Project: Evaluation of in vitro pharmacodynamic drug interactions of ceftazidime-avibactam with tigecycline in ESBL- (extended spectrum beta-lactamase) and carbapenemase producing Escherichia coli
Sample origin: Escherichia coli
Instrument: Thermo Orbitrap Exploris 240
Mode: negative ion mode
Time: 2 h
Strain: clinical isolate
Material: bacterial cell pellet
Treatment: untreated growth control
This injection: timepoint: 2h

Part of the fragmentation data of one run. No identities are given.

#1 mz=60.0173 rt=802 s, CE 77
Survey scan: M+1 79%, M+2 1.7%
[60.017]=100.0

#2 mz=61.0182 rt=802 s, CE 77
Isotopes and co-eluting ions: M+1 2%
[61.018]=100.0

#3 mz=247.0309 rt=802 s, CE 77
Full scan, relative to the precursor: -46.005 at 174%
[59.014]=35.7
[64.953]=32.9
[77.011]=62.3
[107.125]=28.3
[124.020]=100.0
[124.885]=27.9

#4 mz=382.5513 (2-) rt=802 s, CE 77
[92.186]=67.5
[97.796]=69.2
[116.037]=89.3
[134.048]=100.0
[200.151]=73.1
[211.477]=71.2
[273.133]=70.6
[327.726]=79.0
[388.094]=72.0
[433.759]=83.7
[569.554]=65.8

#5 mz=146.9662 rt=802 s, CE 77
[61.989]=100.0

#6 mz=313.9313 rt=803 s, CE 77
[55.742]=16.3
[58.639]=17.9
[61.988]=100.0
[76.954]=16.1
[105.897]=19.1

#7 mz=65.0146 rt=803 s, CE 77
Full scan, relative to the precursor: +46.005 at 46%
[44.287]=5.4
[65.015]=100.0

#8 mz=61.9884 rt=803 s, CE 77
[45.994]=6.9
[61.988]=100.0

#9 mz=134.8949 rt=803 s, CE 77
[44.321]=1.8
[48.319]=1.6
[59.537]=1.7
[99.926]=7.8
[134.895]=100.0

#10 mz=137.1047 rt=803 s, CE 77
[94.981]=11.0
[99.926]=20.8
[131.028]=11.2
[137.105]=100.0

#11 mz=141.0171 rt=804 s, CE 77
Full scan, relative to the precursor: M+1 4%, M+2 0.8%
[59.014]=100.0

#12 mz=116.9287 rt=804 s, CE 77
[73.030]=21.1
[99.926]=34.3
[116.929]=100.0

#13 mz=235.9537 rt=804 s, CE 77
[59.014]=100.0
[62.940]=56.9
[101.047]=53.8
[102.861]=51.6

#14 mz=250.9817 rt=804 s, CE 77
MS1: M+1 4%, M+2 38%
[61.067]=91.3
[86.036]=100.0
[129.054]=94.2
[195.228]=91.5
[220.880]=88.5

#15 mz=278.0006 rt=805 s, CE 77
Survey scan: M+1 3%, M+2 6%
[61.989]=100.0
[69.281]=78.5
[69.930]=69.9
[188.317]=88.8
[272.126]=76.9

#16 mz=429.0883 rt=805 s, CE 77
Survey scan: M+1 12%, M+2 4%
[55.903]=49.1
[128.035]=100.0
[157.205]=40.1
[237.922]=45.7
[285.343]=43.7

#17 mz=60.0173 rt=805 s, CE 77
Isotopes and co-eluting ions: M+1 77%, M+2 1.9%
[60.017]=100.0

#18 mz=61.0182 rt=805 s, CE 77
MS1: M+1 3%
[61.018]=100.0

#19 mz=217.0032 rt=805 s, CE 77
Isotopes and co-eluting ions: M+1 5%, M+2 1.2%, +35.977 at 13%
[59.014]=100.0
[86.007]=4.4
[174.993]=29.0
[217.002]=4.9

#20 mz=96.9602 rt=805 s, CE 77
[78.959]=100.0
[79.958]=27.0
[96.960]=92.5

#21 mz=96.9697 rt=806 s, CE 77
[78.959]=100.0
[79.958]=21.9
[96.970]=40.9

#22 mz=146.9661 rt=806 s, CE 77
[42.360]=3.1
[46.601]=3.1
[51.019]=3.1
[61.988]=100.0
[124.558]=3.9

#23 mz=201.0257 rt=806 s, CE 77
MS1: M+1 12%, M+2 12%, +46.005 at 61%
[58.061]=5.4
[59.014]=100.0
[66.005]=4.5
[78.959]=6.3
[157.036]=7.7
[160.958]=5.2

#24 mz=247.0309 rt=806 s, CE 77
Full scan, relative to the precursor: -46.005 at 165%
[64.952]=47.3
[77.011]=100.0
[106.013]=42.3
[124.020]=97.9

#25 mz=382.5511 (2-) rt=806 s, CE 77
[134.047]=100.0
[140.727]=56.1
[151.223]=62.6
[168.012]=53.6
[219.577]=55.4
[341.329]=62.7
[634.296]=54.8

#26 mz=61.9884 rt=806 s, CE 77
[45.994]=6.3
[61.988]=100.0

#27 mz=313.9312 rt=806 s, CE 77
[52.883]=10.5
[61.988]=100.0
[86.717]=10.5
[93.741]=10.8
[251.578]=10.7

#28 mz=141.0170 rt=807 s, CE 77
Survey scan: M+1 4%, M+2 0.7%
[59.014]=100.0

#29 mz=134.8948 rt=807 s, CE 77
[70.616]=1.4
[71.238]=1.4
[88.160]=1.4
[99.926]=13.2
[111.210]=1.3
[134.895]=100.0

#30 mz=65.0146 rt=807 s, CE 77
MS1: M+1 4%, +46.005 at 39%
[41.006]=5.4
[65.015]=100.0

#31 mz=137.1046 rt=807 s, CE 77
[94.981]=11.9
[99.926]=35.1
[114.942]=13.9
[137.105]=100.0

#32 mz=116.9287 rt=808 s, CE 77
[47.937]=1.9
[73.030]=17.2
[99.926]=33.4
[116.929]=100.0

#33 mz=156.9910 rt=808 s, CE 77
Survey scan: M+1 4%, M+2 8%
[59.014]=100.0
[96.070]=8.9
[111.864]=7.5
[120.868]=9.1

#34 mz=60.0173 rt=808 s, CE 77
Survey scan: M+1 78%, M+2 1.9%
[60.017]=100.0

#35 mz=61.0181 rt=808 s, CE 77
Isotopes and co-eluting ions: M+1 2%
[61.018]=100.0

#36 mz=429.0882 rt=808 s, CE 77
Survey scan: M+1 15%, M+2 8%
[86.682]=43.9
[128.036]=100.0
[304.063]=68.9
[315.317]=51.6

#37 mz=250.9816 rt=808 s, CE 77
[60.268]=90.9
[87.367]=85.8
[99.618]=92.2
[208.347]=100.0

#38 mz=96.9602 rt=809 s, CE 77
[78.959]=22.3
[79.957]=24.1
[96.960]=100.0

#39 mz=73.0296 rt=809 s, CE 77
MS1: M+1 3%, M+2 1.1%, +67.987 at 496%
[49.048]=4.9
[73.030]=100.0

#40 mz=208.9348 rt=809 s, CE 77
[58.051]=84.4
[61.457]=95.7
[61.462]=79.2
[68.626]=77.4
[72.700]=82.0
[96.551]=76.9
[100.353]=92.2
[101.999]=100.0
[110.839]=71.3
[159.921]=97.5

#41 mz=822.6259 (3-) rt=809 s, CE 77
[177.844]=40.0
[182.781]=37.3
[189.392]=37.5
[214.072]=100.0
[263.704]=43.6
[302.183]=37.1
[398.302]=39.6

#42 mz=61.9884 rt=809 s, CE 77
[45.994]=6.5
[61.988]=100.0

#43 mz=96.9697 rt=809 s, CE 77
[78.959]=82.3
[79.957]=100.0

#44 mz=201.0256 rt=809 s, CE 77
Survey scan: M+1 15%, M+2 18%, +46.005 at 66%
[49.984]=4.9
[50.003]=4.6
[59.014]=100.0
[111.941]=4.2
[157.036]=8.3
[175.100]=4.6

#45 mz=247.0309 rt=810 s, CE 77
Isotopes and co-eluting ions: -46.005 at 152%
[52.384]=29.5
[64.345]=34.1
[77.011]=52.0
[95.615]=35.0
[124.020]=100.0
[204.826]=31.6

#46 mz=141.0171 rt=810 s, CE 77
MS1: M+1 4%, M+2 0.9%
[59.014]=100.0

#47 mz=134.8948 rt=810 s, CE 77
[48.746]=1.2
[99.926]=13.3
[134.895]=100.0

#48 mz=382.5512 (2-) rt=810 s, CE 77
[134.048]=100.0
[161.439]=63.6
[172.106]=67.0
[340.855]=83.8

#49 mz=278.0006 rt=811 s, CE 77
[56.665]=94.2
[61.988]=94.0
[74.347]=81.7
[74.545]=94.0
[110.003]=85.8
[157.788]=100.0

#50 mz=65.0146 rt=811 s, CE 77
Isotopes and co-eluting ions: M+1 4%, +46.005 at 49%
[43.067]=5.5
[65.015]=100.0

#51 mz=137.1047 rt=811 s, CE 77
[99.926]=41.7
[137.105]=100.0

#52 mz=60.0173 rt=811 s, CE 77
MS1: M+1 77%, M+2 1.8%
[60.017]=100.0

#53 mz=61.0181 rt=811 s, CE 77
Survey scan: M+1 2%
[61.018]=100.0

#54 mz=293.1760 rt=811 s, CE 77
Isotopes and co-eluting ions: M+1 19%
[157.849]=7.0
[192.117]=9.2
[220.147]=52.6
[221.155]=100.0
[236.107]=52.1

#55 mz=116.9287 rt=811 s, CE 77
[63.970]=2.0
[65.960]=2.4
[73.030]=16.3
[76.936]=1.9
[79.921]=2.0
[99.926]=39.6
[116.929]=100.0

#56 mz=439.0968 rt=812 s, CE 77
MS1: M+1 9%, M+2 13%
[128.036]=100.0
[222.855]=38.2
[279.338]=44.2
[303.117]=47.0
[412.195]=43.6

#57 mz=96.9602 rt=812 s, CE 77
[59.898]=0.9
[78.959]=29.8
[79.958]=25.7
[96.960]=100.0

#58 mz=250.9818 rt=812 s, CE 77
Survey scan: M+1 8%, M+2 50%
[53.167]=76.0
[73.665]=80.3
[94.099]=100.0
[198.555]=80.2
[199.791]=93.8

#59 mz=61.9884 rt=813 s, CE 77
[45.994]=6.4
[61.988]=100.0

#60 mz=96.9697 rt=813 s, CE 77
[78.959]=100.0
[79.957]=89.2
